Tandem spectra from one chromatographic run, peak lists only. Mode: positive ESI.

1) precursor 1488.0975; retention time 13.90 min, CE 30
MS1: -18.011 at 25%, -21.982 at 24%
604.5367; 11
603.5345; 100
339.2888; 3
308.2950; 2
265.2528; 7
184.0726; 1

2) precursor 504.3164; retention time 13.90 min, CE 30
398.0566; 76
276.0107; 81
88.1118; 100
59.9187; 91

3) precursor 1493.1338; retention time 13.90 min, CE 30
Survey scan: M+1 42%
775.6085; 4
774.6109; 6
749.5954; 3
748.5813; 3
603.5352; 5
359.2585; 2
185.0763; 8
184.0731; 100
184.0425; 2
172.8943; 1

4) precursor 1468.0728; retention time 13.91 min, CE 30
1302.3224; 9
578.5284; 10
577.5197; 58
392.2941; 13
359.2575; 18
340.8953; 10
200.0741; 8
184.0733; 100
167.9786; 9

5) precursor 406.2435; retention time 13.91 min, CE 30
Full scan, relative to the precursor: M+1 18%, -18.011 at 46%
400.1695; 86
238.4451; 84
172.0485; 88
107.5621; 91
77.5363; 100
64.9445; 87

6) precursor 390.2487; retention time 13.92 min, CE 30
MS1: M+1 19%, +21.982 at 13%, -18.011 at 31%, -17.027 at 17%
351.7605; 12
167.0336; 14
161.1606; 12
154.9352; 11
149.0231; 100
68.0961; 11
57.0699; 15

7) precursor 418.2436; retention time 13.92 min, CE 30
230.8529; 90
216.5921; 92
88.1117; 100
57.9359; 86

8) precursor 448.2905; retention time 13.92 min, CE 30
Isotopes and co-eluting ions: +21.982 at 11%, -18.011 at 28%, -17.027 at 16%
173.8545; 40
149.9758; 38
88.1121; 100
62.9023; 42

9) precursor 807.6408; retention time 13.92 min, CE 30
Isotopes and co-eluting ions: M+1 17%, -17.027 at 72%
749.5058; 11
625.5180; 18
603.5370; 7
372.3797; 5
274.9888; 5
185.0773; 7
184.0732; 100
146.9814; 27
142.9512; 5
86.0967; 8

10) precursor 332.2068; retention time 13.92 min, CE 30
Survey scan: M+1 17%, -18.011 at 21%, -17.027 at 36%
227.6538; 83
191.8848; 80
169.0862; 100
166.8790; 86
136.2049; 88
116.8236; 79

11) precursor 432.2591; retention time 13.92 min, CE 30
416.9398; 93
101.9196; 96
71.0963; 100
57.0448; 95

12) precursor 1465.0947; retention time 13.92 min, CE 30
606.5428; 26
605.5399; 77
604.5364; 100
603.5381; 44
580.5280; 22
579.5242; 69
578.5245; 75
577.5215; 38
221.1501; 14
184.0731; 63

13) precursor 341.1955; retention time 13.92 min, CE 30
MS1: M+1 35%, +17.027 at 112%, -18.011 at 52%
247.8509; 90
115.1200; 86
86.5734; 89
62.0541; 78
56.1675; 100
51.3640; 90

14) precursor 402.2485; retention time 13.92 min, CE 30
270.6100; 81
254.9988; 84
225.3417; 87
210.6042; 100
143.1254; 76
142.1625; 82
114.5354; 79
100.2943; 86
87.1613; 81

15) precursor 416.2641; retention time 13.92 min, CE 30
322.1664; 57
147.8710; 59
88.1119; 100
73.0776; 60

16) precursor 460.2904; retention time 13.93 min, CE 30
383.3139; 100
159.0654; 90
99.9113; 68
78.9649; 64

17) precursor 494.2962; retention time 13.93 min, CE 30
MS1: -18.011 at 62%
369.3354; 94
324.7542; 100
166.2119; 97
53.9162; 88

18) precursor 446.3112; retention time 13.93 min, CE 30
330.4771; 59
327.4908; 56
302.8080; 53
165.7314; 59
88.1122; 100

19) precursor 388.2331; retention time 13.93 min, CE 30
163.0365; 43
92.9322; 44
88.1123; 100
60.0089; 40

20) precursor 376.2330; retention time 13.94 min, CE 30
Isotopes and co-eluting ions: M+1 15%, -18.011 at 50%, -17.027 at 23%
256.7580; 77
99.0442; 100
88.1123; 97
63.9336; 85

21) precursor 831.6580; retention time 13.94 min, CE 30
774.6068; 13
603.5342; 31
184.0729; 100
88.1122; 15

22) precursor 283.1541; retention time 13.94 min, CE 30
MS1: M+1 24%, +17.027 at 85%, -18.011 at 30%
175.6798; 87
139.8464; 84
124.2153; 89
112.3455; 87
93.7183; 95
53.2506; 100
52.0381; 82

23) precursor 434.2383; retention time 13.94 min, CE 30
371.7757; 70
210.9553; 64
134.9791; 76
88.1122; 100

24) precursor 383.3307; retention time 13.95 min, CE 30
383.3323; 100
262.8390; 17
115.0912; 21
108.0919; 18

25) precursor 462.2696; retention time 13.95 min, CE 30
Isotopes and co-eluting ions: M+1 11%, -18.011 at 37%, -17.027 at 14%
256.4640; 100
88.1122; 95
73.9660; 79

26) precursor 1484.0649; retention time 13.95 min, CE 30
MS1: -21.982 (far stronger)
767.5437; 36
766.5413; 25
741.5311; 25
740.5209; 30
723.4855; 37
697.4741; 21
625.5166; 43
603.5380; 21
599.5015; 23
164.0086; 100

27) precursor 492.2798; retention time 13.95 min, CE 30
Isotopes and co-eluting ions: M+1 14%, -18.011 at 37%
343.9057; 52
240.9038; 53
239.8179; 61
102.1278; 100

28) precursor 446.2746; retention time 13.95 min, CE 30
180.6898; 44
171.5525; 53
98.2958; 45
97.2421; 50
88.1118; 100
76.4082; 46
72.7949; 52
60.4690; 44

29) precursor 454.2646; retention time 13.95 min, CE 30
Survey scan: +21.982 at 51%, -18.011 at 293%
423.3710; 85
346.9387; 93
330.1613; 84
297.7134; 96
279.8100; 100
205.2580; 87
107.8550; 84
76.0800; 90
73.8948; 89
52.9770; 98

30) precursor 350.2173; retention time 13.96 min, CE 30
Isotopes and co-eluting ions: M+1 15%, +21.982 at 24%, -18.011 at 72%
227.3861; 98
63.2109; 100

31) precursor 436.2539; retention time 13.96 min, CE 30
167.0341; 30
149.0232; 100
91.1026; 18
71.0858; 22

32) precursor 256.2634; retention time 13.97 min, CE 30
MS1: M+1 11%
256.2649; 100
214.2702; 17
142.9770; 17
140.0765; 17

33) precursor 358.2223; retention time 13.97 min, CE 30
209.3030; 83
175.0725; 100
173.6238; 79
152.0910; 85
59.7691; 82

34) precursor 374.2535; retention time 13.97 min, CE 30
160.6345; 60
126.2358; 72
97.3407; 61
88.1121; 100
82.6195; 66
74.0393; 63
69.1538; 71
63.0646; 64
51.8149; 73

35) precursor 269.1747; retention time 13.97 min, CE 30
184.5719; 100
98.8881; 89
85.7209; 77
84.2806; 75
82.0209; 78
70.1404; 81

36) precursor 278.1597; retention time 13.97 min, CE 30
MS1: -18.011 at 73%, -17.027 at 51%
239.8893; 31
149.0233; 100
119.5753; 33
115.0755; 34
107.5800; 34
61.7520; 31

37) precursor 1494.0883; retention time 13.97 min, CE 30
1145.8666; 2
775.6062; 6
774.5978; 3
603.5389; 8
577.5254; 3
359.2602; 3
185.0770; 11
184.0731; 100
184.0522; 3

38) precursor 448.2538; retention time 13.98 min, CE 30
335.4091; 22
229.1568; 23
112.9444; 27
88.1121; 100

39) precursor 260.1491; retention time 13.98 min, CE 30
189.2901; 94
81.1372; 100
67.9190; 96

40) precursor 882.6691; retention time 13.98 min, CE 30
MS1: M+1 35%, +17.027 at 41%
444.7237; 21
421.0026; 24
190.8392; 21
184.0736; 100

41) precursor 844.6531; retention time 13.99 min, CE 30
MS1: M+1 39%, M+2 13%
786.6200; 5
277.2817; 2
239.0747; 2
184.0732; 100
152.9545; 3

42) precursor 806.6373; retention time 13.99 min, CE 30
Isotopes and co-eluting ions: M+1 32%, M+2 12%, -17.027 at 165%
663.1006; 7
617.3989; 7
578.5226; 8
184.0730; 100

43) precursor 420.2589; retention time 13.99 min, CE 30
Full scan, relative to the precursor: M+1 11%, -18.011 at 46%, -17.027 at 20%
316.8593; 79
182.1367; 85
176.8588; 100
170.0410; 81
99.0441; 93
81.0661; 83

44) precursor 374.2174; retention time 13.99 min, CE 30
198.9497; 64
177.4942; 56
113.6709; 75
88.1117; 100
62.5505; 56

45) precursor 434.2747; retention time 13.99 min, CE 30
332.9429; 100
164.5002; 90
109.4055; 87
98.9539; 84
62.7321; 87
54.6126; 97

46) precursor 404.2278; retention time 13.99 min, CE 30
341.3645; 32
319.7222; 33
215.1237; 38
88.1122; 100

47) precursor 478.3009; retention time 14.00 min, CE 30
409.6493; 17
162.5555; 14
133.7096; 17
96.7909; 17
88.1118; 100
80.0244; 16
63.3117; 18
60.7607; 16
58.9638; 15
58.8692; 16

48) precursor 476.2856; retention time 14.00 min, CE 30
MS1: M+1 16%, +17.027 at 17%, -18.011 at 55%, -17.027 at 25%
244.2009; 59
159.3277; 68
125.6314; 57
94.2162; 62
93.3014; 64
88.1118; 100
52.8335; 59

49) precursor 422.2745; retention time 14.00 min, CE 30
212.0079; 95
133.6996; 100
100.4741; 76
80.5403; 93
64.4379; 80
59.6129; 88
56.5094; 93

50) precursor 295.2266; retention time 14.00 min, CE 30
152.3855; 93
115.3010; 100
56.2216; 98
55.5706; 95

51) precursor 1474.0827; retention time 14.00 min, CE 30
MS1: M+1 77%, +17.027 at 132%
844.9796; 14
615.5326; 100
577.5192; 85
569.9097; 16
354.8564; 16
184.0743; 29

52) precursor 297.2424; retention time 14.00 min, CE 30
281.2610; 75
279.2353; 100
113.0364; 71
71.4799; 73
57.3755; 85
52.4658; 70

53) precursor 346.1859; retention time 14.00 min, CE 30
167.4108; 90
136.5504; 93
97.1292; 91
79.3625; 100
58.9690; 88

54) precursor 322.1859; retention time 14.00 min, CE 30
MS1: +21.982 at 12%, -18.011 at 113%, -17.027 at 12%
246.0906; 100
163.9355; 90
159.3090; 96
119.8263; 92
64.9312; 99

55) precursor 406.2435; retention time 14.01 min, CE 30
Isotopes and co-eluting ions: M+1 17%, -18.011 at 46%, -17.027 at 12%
271.6319; 80
216.2111; 80
154.2355; 87
109.2943; 78
88.1123; 100
69.0794; 71
51.7189; 77
51.3295; 75

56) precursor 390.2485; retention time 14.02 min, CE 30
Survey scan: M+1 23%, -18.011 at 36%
295.5406; 9
167.0347; 11
149.0228; 100
70.2542; 9
61.7495; 10
59.3213; 9

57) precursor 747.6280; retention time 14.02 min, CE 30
606.5433; 13
605.5450; 3
604.5391; 3
494.1057; 1
460.4745; 1
186.0779; 1
185.0772; 6
184.0732; 100
95.0852; 2
86.0965; 3

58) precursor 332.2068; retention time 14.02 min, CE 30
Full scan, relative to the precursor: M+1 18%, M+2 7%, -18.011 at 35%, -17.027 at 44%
242.0857; 94
111.0817; 85
88.1119; 100

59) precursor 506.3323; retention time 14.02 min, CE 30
209.8569; 73
140.9866; 72
89.8666; 69
88.1119; 100
79.0559; 70

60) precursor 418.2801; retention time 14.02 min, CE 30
138.8006; 80
120.0693; 69
88.1120; 100
72.1764; 90

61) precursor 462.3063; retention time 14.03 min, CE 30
369.8542; 97
121.0338; 88
102.8563; 98
99.0433; 95
89.9458; 100

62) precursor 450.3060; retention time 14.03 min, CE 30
368.1078; 85
279.7859; 83
223.2233; 76
88.1118; 100
80.1079; 86

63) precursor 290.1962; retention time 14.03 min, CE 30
235.6022; 23
169.0863; 100
69.2028; 24

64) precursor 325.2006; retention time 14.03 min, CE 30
291.5124; 88
205.6603; 78
139.1114; 90
123.0801; 100
57.6889; 71

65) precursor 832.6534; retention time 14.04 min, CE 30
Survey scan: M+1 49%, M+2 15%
774.5992; 9
732.1064; 2
369.2917; 2
321.3053; 2
263.9944; 2
240.0493; 2
184.0732; 100
124.9997; 2

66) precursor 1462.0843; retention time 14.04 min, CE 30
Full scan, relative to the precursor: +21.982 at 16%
660.9504; 4
604.5381; 11
603.5347; 100
578.5239; 6
577.5187; 91
265.2513; 8
264.9650; 4

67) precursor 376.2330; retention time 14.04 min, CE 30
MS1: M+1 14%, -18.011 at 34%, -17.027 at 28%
285.8678; 61
252.1936; 66
99.0439; 100
88.1121; 87

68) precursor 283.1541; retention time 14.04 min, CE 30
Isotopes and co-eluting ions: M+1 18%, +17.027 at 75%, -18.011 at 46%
274.3505; 98
207.4639; 82
197.6509; 100
124.8225; 85
123.0000; 94
51.0267; 78

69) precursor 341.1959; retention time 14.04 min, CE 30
230.5962; 88
185.2168; 96
136.5261; 90
83.9629; 96
81.3546; 100
65.0835; 92
64.1069; 100
62.1557; 88

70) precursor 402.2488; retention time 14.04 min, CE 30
294.5789; 96
164.4575; 100
101.8174; 95
73.5129; 100
66.1822; 99

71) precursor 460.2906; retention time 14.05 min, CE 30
358.6495; 68
222.7257; 73
169.7165; 68
159.0657; 95
119.0849; 100
98.4830; 61
93.7289; 60
88.1121; 70
71.7691; 64

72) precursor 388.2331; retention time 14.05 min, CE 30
261.4158; 32
195.9461; 32
194.7494; 31
100.0260; 40
88.1119; 100
84.2668; 30

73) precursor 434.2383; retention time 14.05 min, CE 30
124.9573; 89
110.1816; 72
88.1121; 100
72.3267; 74

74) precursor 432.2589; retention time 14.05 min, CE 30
304.3366; 37
151.1015; 36
88.1121; 100
59.0603; 57

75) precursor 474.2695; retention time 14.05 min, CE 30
191.4552; 45
178.3372; 39
88.1116; 100

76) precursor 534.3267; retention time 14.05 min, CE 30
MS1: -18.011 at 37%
223.3580; 96
203.5171; 100
159.4268; 92
111.6160; 86
102.1261; 89
85.6477; 90
71.7682; 86
64.5033; 92

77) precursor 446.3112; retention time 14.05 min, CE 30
336.7126; 40
165.5110; 34
88.1118; 100
72.5186; 36

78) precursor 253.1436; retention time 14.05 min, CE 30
136.3213; 87
86.1673; 95
63.8901; 90
61.1946; 92
51.1659; 100

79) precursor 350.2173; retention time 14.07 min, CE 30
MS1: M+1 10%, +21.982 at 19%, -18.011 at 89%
311.3633; 100
139.4109; 68
132.5861; 80
56.0154; 77

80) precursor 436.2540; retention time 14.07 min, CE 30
430.9839; 21
332.0706; 22
294.6894; 20
149.0228; 100
136.8946; 20

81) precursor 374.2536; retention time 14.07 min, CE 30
315.7725; 45
150.0047; 47
88.1121; 100
61.0398; 45

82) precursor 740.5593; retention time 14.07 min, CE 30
697.4807; 31
599.5058; 80
577.5218; 60
414.9854; 22
314.7096; 16
297.3488; 17
226.9038; 17
164.0080; 100
120.9664; 72

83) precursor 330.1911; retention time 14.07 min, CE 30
192.6788; 89
169.2199; 89
106.0368; 100
65.6048; 94

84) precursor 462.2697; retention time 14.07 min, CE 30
419.0752; 64
291.7970; 67
247.9360; 63
169.1439; 69
102.1274; 75
88.1112; 100

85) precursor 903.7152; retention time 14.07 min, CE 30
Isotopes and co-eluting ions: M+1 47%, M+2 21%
787.6062; 3
786.6049; 8
742.3734; 4
518.3591; 7
491.3340; 4
490.3330; 9
479.4232; 4
301.0131; 10
300.0153; 8
184.0732; 100

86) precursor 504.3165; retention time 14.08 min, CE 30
482.8954; 89
180.0970; 100
88.1125; 96
73.0326; 87
69.9743; 82

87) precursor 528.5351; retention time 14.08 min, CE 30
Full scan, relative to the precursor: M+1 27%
518.6868; 100
280.6730; 85
202.1310; 74
178.7375; 83
152.7819; 79
105.5381; 96

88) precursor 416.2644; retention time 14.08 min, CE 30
289.4221; 100
203.5589; 84
104.2030; 84
92.4835; 81
74.5883; 83
61.5098; 86

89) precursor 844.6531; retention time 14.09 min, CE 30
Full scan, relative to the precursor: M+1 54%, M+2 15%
786.5998; 9
184.0733; 100

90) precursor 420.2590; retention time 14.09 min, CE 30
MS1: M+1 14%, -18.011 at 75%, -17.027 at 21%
396.7055; 83
269.5647; 100
213.2944; 82
206.4525; 85
179.0112; 96
108.3446; 98
91.8975; 100
76.7316; 85
56.7975; 95

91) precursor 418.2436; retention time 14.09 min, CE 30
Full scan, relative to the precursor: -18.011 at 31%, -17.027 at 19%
276.6084; 85
208.4008; 74
204.9965; 72
173.4844; 61
88.1121; 100
59.7175; 65

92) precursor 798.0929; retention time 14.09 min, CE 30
738.5161; 5
629.5536; 8
625.5162; 5
614.5227; 9
592.5368; 6
490.3261; 5
184.0732; 100
184.0524; 5
146.9816; 30
86.0964; 11

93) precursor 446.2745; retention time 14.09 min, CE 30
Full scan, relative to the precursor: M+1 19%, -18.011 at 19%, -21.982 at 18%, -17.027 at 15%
314.0610; 67
111.4077; 62
102.5350; 67
88.1120; 100
53.1569; 62

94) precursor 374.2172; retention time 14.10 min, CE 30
168.0605; 62
88.1121; 100
79.1995; 64
74.5292; 65
74.0961; 64
72.5244; 60

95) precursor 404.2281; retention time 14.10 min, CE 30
130.6161; 80
97.0650; 87
88.1119; 100
65.2755; 70

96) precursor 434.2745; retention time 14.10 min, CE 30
124.1438; 100
67.6874; 99
52.6390; 96
51.7536; 94

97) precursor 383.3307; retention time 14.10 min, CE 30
383.3302; 100
198.1277; 24
68.4776; 26

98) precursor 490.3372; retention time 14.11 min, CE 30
88.1119; 100
75.7212; 62
57.1691; 57

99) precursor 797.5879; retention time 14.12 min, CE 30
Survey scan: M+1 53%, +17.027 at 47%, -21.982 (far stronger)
797.5809; 9
749.5068; 7
738.5082; 7
625.5178; 9
614.5193; 18
603.5334; 9
592.5446; 6
184.0732; 100
146.9815; 49
86.0965; 13

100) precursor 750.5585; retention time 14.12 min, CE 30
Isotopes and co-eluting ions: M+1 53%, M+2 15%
359.2599; 1
184.0738; 1
146.9816; 1
89.1147; 1
88.1120; 100

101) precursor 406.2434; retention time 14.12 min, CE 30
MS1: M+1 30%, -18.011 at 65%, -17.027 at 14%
216.4265; 95
118.6793; 82
89.7115; 84
88.1116; 100
52.7391; 78

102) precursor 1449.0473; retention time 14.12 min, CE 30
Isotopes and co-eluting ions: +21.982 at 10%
786.6083; 5
415.7957; 3
236.1861; 3
184.0732; 100

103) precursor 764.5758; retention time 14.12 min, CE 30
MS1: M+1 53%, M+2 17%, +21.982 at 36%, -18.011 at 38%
103.1306; 1
102.1275; 100

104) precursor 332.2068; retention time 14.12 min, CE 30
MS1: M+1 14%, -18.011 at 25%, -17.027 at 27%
298.7984; 75
255.0385; 70
227.1302; 87
169.0854; 100
88.1122; 90

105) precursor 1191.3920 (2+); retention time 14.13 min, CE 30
2379.2764; 25
1362.5133; 22
809.5792; 34
808.5889; 31
351.2759; 25
348.7485; 22
184.0728; 100

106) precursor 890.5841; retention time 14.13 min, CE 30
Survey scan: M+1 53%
808.5746; 69
749.5021; 95
625.5168; 97
172.9308; 34
146.9818; 100

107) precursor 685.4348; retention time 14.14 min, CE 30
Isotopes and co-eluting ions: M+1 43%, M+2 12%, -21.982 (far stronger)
685.4352; 100
76.1597; 6

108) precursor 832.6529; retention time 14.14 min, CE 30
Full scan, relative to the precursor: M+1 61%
628.0259; 15
577.5235; 22
291.9080; 16
184.0735; 100

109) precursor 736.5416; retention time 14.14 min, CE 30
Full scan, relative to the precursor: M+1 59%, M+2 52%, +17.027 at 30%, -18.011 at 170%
607.3958; 75
551.3318; 97
495.2673; 100
494.0391; 66
373.3543; 60
293.1766; 65
266.2802; 55

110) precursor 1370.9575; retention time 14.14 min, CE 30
664.4573; 75
664.3135; 4
663.4531; 82
608.3938; 71
607.3906; 100
552.3315; 57
551.3280; 88
496.2688; 28
495.2649; 65
439.2025; 7

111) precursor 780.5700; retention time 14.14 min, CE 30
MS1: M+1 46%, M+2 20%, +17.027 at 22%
639.5330; 2
184.0735; 4
119.1249; 1
118.1224; 100
118.0868; 1
86.0959; 3

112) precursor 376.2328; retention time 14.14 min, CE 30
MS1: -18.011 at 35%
129.0788; 64
88.1118; 100
78.6467; 55
78.4511; 65
55.7894; 62

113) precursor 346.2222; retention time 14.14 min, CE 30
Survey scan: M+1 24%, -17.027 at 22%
210.0497; 95
132.0671; 98
104.3293; 100

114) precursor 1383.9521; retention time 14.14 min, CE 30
1088.2937; 87
965.1055; 100
421.7200; 79
353.0939; 84
235.1857; 83
166.0550; 89

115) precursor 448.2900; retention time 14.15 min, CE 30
88.1122; 100
77.5235; 91
74.7063; 77
73.4096; 77

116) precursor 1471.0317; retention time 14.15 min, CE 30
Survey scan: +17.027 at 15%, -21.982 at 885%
1254.4835; 37
809.5887; 89
808.5835; 100
749.5120; 92
626.5214; 44
625.5202; 87
604.5406; 51
603.5420; 62
392.0956; 39
184.0733; 42

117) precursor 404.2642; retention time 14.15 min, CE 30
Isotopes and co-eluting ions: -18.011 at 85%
322.8687; 86
290.7584; 83
234.8320; 79
149.9200; 100
117.8644; 77
86.9278; 80

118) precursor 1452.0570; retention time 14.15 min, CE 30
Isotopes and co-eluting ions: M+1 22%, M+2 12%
383.9884; 8
184.0731; 100
168.3428; 8

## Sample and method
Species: Caenorhabditis elegans
Mass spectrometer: Thermo Orbitrap ID-X Tribrid
Time: day 1 adult
Medium: NGM plates with OP50, 51 mM NaCl
Genotype: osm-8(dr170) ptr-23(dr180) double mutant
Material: whole worms (day 1 adults)
Method: positive mode lipidomics, C18
This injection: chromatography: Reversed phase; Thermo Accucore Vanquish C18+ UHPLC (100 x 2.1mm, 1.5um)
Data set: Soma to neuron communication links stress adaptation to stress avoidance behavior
